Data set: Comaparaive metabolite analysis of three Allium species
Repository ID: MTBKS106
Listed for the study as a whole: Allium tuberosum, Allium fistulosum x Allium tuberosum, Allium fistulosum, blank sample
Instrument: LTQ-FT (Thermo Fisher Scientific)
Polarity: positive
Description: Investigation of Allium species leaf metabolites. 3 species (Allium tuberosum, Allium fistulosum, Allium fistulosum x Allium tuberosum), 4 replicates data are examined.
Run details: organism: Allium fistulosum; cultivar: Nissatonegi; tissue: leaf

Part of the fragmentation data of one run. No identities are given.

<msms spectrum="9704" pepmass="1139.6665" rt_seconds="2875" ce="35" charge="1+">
<mz>1081.5502 1121.5999 1082.7261 1122.7137 1010.5977 1053.5854 1111.5153</mz>
<intensity>100 39 9 4 3 3 2</intensity>
</msms>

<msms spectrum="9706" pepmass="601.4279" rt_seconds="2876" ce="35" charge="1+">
<mz>583.5537 509.3951 221.1986 491.4214 582.8946 393.3688 565.4758 301.3384 203.2269 508.2745</mz>
<intensity>100 52 39 31 27 19 15 10 8 8</intensity>
</msms>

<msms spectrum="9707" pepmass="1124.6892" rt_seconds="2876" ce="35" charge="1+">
<mz>1066.6265 1065.6543 1106.6503 1105.6183 995.6688 1067.5707 994.5542 1038.6663 1096.6309 864.4615</mz>
<intensity>100 55 25 13 7 5 5 4 4 2</intensity>
</msms>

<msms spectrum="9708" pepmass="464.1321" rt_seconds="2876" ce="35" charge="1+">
<mz>195.1127 209.1457 445.4601 208.1173 194.0706 193.0521 211.1069 210.1223 224.9925 420.7518</mz>
<intensity>100 59 30 27 25 22 20 11 8 7</intensity>
</msms>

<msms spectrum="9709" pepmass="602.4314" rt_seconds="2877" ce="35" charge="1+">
<mz>583.4175 584.4130 509.2782 221.1988 491.2313 510.3759 393.2940 492.2316 565.4053 287.2854</mz>
<intensity>100 55 39 34 22 17 17 14 13 9</intensity>
</msms>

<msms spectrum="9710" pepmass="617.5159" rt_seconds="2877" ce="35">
<mz>599.5881 525.4481 543.4899 339.2766 335.3472 261.2676 598.9212 317.3857 505.4476 533.4302</mz>
<intensity>100 21 15 15 11 10 7 6 5 5</intensity>
</msms>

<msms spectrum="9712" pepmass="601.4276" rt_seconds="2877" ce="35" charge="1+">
<mz>583.3572 509.3900 221.1699 491.3206 393.3031 565.4499 301.3175 375.3128 203.1497 209.1892</mz>
<intensity>100 38 30 26 15 13 7 7 6 6</intensity>
</msms>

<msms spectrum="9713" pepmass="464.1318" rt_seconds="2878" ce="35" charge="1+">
<mz>195.1502 209.1524 445.2867 194.0799 208.1675 211.0408 446.4589 207.1736 210.0309 196.1415</mz>
<intensity>100 83 37 31 27 25 23 21 16 12</intensity>
</msms>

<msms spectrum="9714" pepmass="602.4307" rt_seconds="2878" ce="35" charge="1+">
<mz>583.3643 584.3926 509.3516 221.1161 491.4470 393.3119 565.3484 510.4570 492.3786 301.2713</mz>
<intensity>100 43 42 36 23 22 17 15 12 11</intensity>
</msms>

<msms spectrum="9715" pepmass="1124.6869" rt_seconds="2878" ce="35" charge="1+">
<mz>1066.6432 1065.7134 1106.6487 995.6230 1105.5667 1067.7107 1038.7118 994.5358 1096.6340 864.4587</mz>
<intensity>100 48 28 9 8 7 5 4 4 2</intensity>
</msms>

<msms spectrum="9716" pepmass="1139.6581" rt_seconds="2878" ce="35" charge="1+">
<mz>1081.5654 1121.5474 1082.5898 1010.5221 1122.6394 1111.5862 1053.5833</mz>
<intensity>100 38 7 4 3 3 3</intensity>
</msms>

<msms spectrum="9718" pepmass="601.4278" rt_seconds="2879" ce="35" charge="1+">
<mz>583.3148 509.3998 221.2093 491.3579 565.4807 393.3223 508.3022 377.0588 300.2803 421.3514</mz>
<intensity>100 34 29 25 14 11 7 7 6 6</intensity>
</msms>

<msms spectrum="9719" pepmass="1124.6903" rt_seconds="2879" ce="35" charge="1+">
<mz>1066.6060 1065.6436 1106.6953 1105.7141 995.5704 1067.6360 994.5861 1038.6133 1096.5952 864.5089</mz>
<intensity>100 49 22 12 8 5 5 4 4 3</intensity>
</msms>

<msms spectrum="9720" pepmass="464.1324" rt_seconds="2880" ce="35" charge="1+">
<mz>195.0400 209.0170 194.0952 445.4214 208.0874 446.3567 193.0977 207.0145 210.2559 211.0421</mz>
<intensity>100 67 25 25 23 19 16 13 10 9</intensity>
</msms>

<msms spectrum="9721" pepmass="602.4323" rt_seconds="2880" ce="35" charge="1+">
<mz>583.4080 584.3932 509.3026 221.2475 491.3871 565.5002 393.3398 510.3492 301.2892 209.2658</mz>
<intensity>100 53 35 33 18 17 16 16 11 8</intensity>
</msms>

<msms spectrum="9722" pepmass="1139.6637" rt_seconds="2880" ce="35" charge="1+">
<mz>1081.5732 1121.5985 1082.6785 1122.7722 1010.4988 1111.6694 1053.6118</mz>
<intensity>100 37 11 5 4 3 3</intensity>
</msms>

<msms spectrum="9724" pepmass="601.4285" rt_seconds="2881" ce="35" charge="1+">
<mz>583.3868 509.3871 221.1146 491.3071 565.3724 582.7067 393.3195 301.2817 209.0642 508.4160</mz>
<intensity>100 43 34 26 22 16 10 10 8 7</intensity>
</msms>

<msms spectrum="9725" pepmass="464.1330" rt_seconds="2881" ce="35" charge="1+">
<mz>195.1167 209.1739 192.9588 194.0363 210.1273 445.3601 446.3802 208.1626 207.1319 211.1436</mz>
<intensity>100 71 54 30 23 22 18 17 12 11</intensity>
</msms>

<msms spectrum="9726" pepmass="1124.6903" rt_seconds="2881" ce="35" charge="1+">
<mz>1066.6431 1065.6672 1106.6840 1105.6339 995.6025 1067.6910 994.5891 1096.7180 1038.6255 1037.6010</mz>
<intensity>100 63 29 12 7 7 6 4 4 2</intensity>
</msms>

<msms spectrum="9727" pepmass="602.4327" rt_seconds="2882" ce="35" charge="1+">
<mz>583.3940 584.3965 509.2631 221.2765 491.3321 393.2863 510.3284 565.4065 301.1990 421.1510</mz>
<intensity>100 48 37 31 20 19 15 12 8 6</intensity>
</msms>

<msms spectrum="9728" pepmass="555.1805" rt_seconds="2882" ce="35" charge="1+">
<mz>537.7408 538.4636 536.3703 542.8407 535.1453 526.9471 548.4975 458.0562 540.2023 452.4980</mz>
<intensity>100 97 78 73 61 55 53 49 46 46</intensity>
</msms>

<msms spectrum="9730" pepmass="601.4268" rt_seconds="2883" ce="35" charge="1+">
<mz>583.2961 509.4719 221.2174 491.4501 565.4719 393.4077 508.4577 301.1680 287.2806 209.1805</mz>
<intensity>100 30 23 22 14 10 9 6 6 5</intensity>
</msms>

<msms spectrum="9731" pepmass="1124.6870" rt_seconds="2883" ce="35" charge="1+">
<mz>1066.6068 1065.6128 1106.6525 1105.6420 995.6038 1067.7032 994.6233 1096.6189 1038.6749 1095.6322</mz>
<intensity>100 50 27 11 7 6 4 3 3 2</intensity>
</msms>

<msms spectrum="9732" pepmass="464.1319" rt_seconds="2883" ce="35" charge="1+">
<mz>209.1413 195.1186 193.0304 194.1042 445.4964 208.0783 210.0424 196.0893 211.1406 446.4307</mz>
<intensity>100 91 41 38 34 27 14 13 13 12</intensity>
</msms>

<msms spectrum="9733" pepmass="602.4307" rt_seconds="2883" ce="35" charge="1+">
<mz>583.3888 584.3985 509.3259 221.2531 491.3170 393.3635 510.3795 565.3591 492.4591 301.2928</mz>
<intensity>100 39 29 24 20 14 13 13 10 9</intensity>
</msms>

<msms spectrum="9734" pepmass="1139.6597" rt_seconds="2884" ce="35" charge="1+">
<mz>1081.5875 1121.5686 1082.6121 1010.5586 1122.5459 1053.6333 1111.5406</mz>
<intensity>100 39 8 4 4 3 3</intensity>
</msms>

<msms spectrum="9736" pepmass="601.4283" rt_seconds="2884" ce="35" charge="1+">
<mz>583.3992 509.3392 491.4306 221.2144 565.4048 582.6732 393.4196 301.3116 508.5023 247.2275</mz>
<intensity>100 42 31 30 16 16 14 9 8 6</intensity>
</msms>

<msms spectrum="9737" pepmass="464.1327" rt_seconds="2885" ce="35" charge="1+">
<mz>195.0766 209.0807 194.0695 193.1853 207.1462 446.4444 196.0096 210.1199 208.1145 211.0853</mz>
<intensity>100 50 29 25 17 15 13 13 12 11</intensity>
</msms>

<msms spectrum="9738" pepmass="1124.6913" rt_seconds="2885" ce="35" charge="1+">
<mz>1066.6255 1065.6454 1106.7000 1105.8241 1067.7159 995.5842 1038.5908 1096.7482 994.6484 1107.7207</mz>
<intensity>100 39 23 11 8 7 4 3 3 2</intensity>
</msms>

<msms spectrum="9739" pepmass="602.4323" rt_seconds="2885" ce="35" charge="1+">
<mz>583.3367 584.3539 509.3508 221.1049 491.2957 565.3528 510.3569 393.2820 492.3704 301.1879</mz>
<intensity>100 47 35 33 18 14 14 13 11 9</intensity>
</msms>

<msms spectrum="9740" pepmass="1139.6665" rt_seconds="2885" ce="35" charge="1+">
<mz>1081.6064 1121.6509 1082.7018 1010.5886 1122.6119 1111.6700 1053.5776</mz>
<intensity>100 38 11 5 4 3 2</intensity>
</msms>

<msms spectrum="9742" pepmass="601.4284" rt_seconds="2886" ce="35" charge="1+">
<mz>583.2965 509.3934 221.1659 491.2727 565.4356 393.3943 301.2802 508.5778 375.3104 203.2180</mz>
<intensity>100 41 25 21 12 12 10 9 6 5</intensity>
</msms>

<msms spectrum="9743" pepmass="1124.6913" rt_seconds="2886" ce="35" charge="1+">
<mz>1066.6116 1065.6086 1106.6136 1105.6063 995.5718 1067.6787 994.5466 1096.6846 1038.7164 1037.6868</mz>
<intensity>100 60 25 12 8 7 4 4 4 3</intensity>
</msms>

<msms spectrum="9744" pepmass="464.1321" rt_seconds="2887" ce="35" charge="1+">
<mz>195.1037 209.0705 193.0361 445.2574 208.1757 194.0138 446.4457 210.0978 211.0948 207.1892</mz>
<intensity>100 67 28 28 24 24 21 15 13 13</intensity>
</msms>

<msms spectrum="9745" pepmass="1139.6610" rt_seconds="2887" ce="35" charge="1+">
<mz>1081.6198 1121.6123 1082.5770 1010.5588 1053.6422 1111.5404 1122.8539</mz>
<intensity>100 37 10 4 3 3 3</intensity>
</msms>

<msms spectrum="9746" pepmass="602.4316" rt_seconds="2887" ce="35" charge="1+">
<mz>583.4061 584.3932 509.3401 221.0828 491.3405 510.4051 393.2198 565.3566 301.1531 492.4132</mz>
<intensity>100 44 41 31 22 17 15 13 10 9</intensity>
</msms>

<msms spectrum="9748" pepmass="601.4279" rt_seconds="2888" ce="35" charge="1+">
<mz>583.4175 509.3580 221.2093 491.3342 582.6393 565.2806 393.3783 508.6021 209.1934 203.0942</mz>
<intensity>100 43 28 24 17 16 14 13 7 7</intensity>
</msms>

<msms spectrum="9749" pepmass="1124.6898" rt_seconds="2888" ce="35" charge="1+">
<mz>1066.6807 1065.8083 1106.6866 1105.6464 995.6318 1067.6355 994.6425 1096.6907 1038.6742 1095.7080</mz>
<intensity>100 68 30 13 9 6 5 4 4 2</intensity>
</msms>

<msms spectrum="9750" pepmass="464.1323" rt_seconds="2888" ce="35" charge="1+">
<mz>195.1238 209.0676 445.4908 194.0011 193.0495 446.3952 207.0538 210.9672 208.0482 226.9914</mz>
<intensity>100 78 39 38 29 22 19 16 14 10</intensity>
</msms>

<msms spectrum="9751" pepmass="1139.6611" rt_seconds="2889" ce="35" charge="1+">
<mz>1081.6074 1121.6099 1082.5906 1010.5842 1122.5861 1053.6694 1111.6272</mz>
<intensity>100 41 9 4 3 3 3</intensity>
</msms>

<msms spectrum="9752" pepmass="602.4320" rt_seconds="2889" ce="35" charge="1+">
<mz>583.4164 584.3566 509.3193 221.0826 491.3516 393.2884 510.4085 565.3849 209.1172 421.2288</mz>
<intensity>100 40 38 31 21 17 14 10 9 9</intensity>
</msms>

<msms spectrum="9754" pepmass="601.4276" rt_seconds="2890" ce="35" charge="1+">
<mz>583.4174 509.3708 491.4243 221.2123 582.7819 393.4372 565.4564 508.3533 301.2773 300.3353</mz>
<intensity>100 45 33 31 19 18 12 10 8 7</intensity>
</msms>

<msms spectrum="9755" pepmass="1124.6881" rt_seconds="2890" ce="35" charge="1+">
<mz>1066.6216 1065.6506 1106.6451 1067.6490 995.7250 1105.6678 1096.6061 1038.6484 994.7244 1107.5607</mz>
<intensity>100 29 24 8 7 5 5 4 3 2</intensity>
</msms>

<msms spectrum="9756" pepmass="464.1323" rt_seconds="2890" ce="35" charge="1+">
<mz>195.1779 209.1203 194.2070 445.4475 193.0744 446.4619 207.9997 207.1325 448.1996 226.9811</mz>
<intensity>100 95 59 40 37 31 27 12 10 10</intensity>
</msms>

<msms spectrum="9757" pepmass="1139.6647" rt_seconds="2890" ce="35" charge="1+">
<mz>1081.6154 1121.6272 1082.6025 1010.7043 1053.5085 1111.6852 1122.7642</mz>
<intensity>100 40 7 4 3 3 3</intensity>
</msms>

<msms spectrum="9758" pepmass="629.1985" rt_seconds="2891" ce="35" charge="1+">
<mz>490.3363 611.4063 610.4273 593.5179 509.5408 401.9781 597.5507 217.0997 371.9246 370.9340</mz>
<intensity>100 33 17 14 13 11 10 8 7 7</intensity>
</msms>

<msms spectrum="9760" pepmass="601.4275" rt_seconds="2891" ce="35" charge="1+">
<mz>583.4575 509.4045 221.1479 491.3132 582.8001 393.4075 565.3873 301.2874 287.3043 435.3525</mz>
<intensity>100 48 29 28 22 18 14 9 7 7</intensity>
</msms>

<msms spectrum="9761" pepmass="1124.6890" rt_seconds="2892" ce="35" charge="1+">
<mz>1066.6248 1065.6333 1106.6436 1105.6464 995.6296 1067.6051 994.6658 1038.6191 1096.6301 1037.6382</mz>
<intensity>100 69 26 14 7 6 5 5 4 2</intensity>
</msms>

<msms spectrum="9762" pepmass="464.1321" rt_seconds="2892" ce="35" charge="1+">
<mz>195.1586 209.1235 194.1107 208.0839 445.3245 193.1378 211.0628 446.3174 210.1411 207.0747</mz>
<intensity>100 96 38 37 35 27 25 18 16 16</intensity>
</msms>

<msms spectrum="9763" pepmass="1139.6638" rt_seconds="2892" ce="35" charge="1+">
<mz>1081.5732 1121.5505 1082.5870 1010.4736 1122.6912 1053.6494 1111.5013</mz>
<intensity>100 39 10 5 4 3 2</intensity>
</msms>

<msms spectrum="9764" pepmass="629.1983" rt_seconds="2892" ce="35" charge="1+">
<mz>490.4006 611.4216 610.3508 593.7158 596.9022 555.2150 509.5086 217.0708 355.1851 372.0253</mz>
<intensity>100 52 29 16 13 12 12 11 10 10</intensity>
</msms>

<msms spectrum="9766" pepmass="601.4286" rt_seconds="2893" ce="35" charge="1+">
<mz>583.4135 509.3913 221.2034 491.5011 393.3913 565.2249 582.5902 508.2568 375.2421 207.1884</mz>
<intensity>100 50 36 27 17 16 13 9 9 8</intensity>
</msms>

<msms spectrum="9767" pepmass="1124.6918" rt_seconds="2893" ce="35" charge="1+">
<mz>1066.6213 1065.6135 1106.6305 1105.6632 995.6249 1067.6680 994.6616 1038.6262 1096.6484 863.5524</mz>
<intensity>100 62 27 14 7 7 6 4 4 3</intensity>
</msms>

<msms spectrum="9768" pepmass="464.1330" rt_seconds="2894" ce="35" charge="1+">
<mz>209.1515 195.1010 445.3980 194.1888 193.0606 211.1368 226.9459 196.1443 419.0673 446.2455</mz>
<intensity>100 92 47 41 40 18 12 12 12 9</intensity>
</msms>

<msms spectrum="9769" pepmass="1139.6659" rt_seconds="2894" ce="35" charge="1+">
<mz>1081.5886 1121.5925 1082.5802 1010.5806 1122.6775 1053.6079 1111.6680</mz>
<intensity>100 37 8 5 3 3 3</intensity>
</msms>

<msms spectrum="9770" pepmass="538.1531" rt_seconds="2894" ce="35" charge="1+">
<mz>519.3321 520.4677 521.4965 510.3266 283.2177 282.3218 407.1920 529.4080 469.9184 514.3533</mz>
<intensity>100 97 66 41 32 31 30 29 28 21</intensity>
</msms>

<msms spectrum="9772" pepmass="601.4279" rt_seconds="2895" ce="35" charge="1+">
<mz>583.2985 509.2975 221.2246 491.3519 565.5372 393.3111 301.3076 300.2748 508.3204 287.2209</mz>
<intensity>100 40 32 26 14 11 10 6 6 6</intensity>
</msms>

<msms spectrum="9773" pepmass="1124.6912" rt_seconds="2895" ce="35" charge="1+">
<mz>1066.6208 1065.6246 1106.6160 1105.6444 995.5967 1067.6875 1038.6056 994.6191 1096.6143 1095.7705</mz>
<intensity>100 43 26 10 7 6 4 4 4 2</intensity>
</msms>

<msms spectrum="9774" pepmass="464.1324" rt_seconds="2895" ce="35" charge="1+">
<mz>195.0238 209.0429 445.3817 193.0145 194.0277 208.1365 206.9619 454.4785 210.1639 178.9188</mz>
<intensity>100 73 49 33 22 22 14 10 10 10</intensity>
</msms>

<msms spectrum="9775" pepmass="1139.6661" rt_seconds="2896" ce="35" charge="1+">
<mz>1081.5845 1121.6453 1082.5648 1010.6163 1122.6248 1053.6018 1111.6892</mz>
<intensity>100 37 8 4 3 3 2</intensity>
</msms>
